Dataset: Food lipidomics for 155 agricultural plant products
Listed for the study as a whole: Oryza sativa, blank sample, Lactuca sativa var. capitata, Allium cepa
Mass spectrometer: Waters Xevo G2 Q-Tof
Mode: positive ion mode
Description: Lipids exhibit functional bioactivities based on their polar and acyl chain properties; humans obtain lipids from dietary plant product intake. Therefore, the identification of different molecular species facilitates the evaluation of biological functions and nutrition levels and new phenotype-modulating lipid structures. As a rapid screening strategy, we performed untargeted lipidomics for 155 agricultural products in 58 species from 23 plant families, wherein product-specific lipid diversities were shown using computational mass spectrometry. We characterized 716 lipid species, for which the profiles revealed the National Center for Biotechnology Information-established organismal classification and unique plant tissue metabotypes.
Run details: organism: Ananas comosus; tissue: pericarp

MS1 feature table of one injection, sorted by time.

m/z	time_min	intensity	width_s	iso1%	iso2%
616.534	5.00	7.2e2	2	-	-
827.645	5.00	4.0e2	2	-	-
429.373	5.01	9.3e2	8	-	-
701.516	5.01	6.8e2	4	28	-
1366.845	5.01	5.6e2	4	70	-
601.481	5.02	1.4e3	5	-	-
623.531	5.02	8.7e2	6	-	-
862.695	5.02	4.3e2	4	-	-
183.149	5.02	3.6e2	6	-	-
782.562	5.02	1.6e3	3	-	-
831.663	5.02	1.4e3	4	37	-
623.541	5.02	1.3e3	5	-	-
1362.912	5.02	9.2e2	5	-	-
802.622	5.02	6.6e2	5	-	-
824.921	5.02	5.2e2	3	-	-
791.627	5.02	3.7e2	5	-	-
693.518	5.03	1.1e3	6	-	-
1185.938	5.03	8.2e2	5	-	-
904.555	5.03	4.7e2	8	-	-
709.512	5.05	1.3e3	5	-	-
750.513	5.05	9.5e2	7	48	-
599.469	5.05	9.5e2	4	-	-
599.959	5.05	7.8e2	6	-	-
774.607	5.05	7.5e2	6	-	-
689.494	5.05	7.1e2	14	-	-
903.549	5.05	4.9e2	10	-	-
763.598	5.05	4.7e2	8	-	-
764.532	5.05	4.5e2	3	-	-
737.535	5.05	4.3e2	5	-	-
680.582	5.06	1.5e3	6	41	25
694.497	5.06	1.4e3	4	48	-
810.577	5.06	1.2e3	6	47	-
1180.907	5.06	7.5e2	6	59	-
810.564	5.08	1.2e3	4	-	-
577.514	5.08	9.7e2	13	-	-
170.126	5.08	7.5e2	10	-	-
669.571	5.08	6.8e2	9	-	-
666.553	5.08	6.6e2	8	-	-
796.568	5.09	1.1e3	7	-	-
726.623	5.09	7.6e2	8	-	-
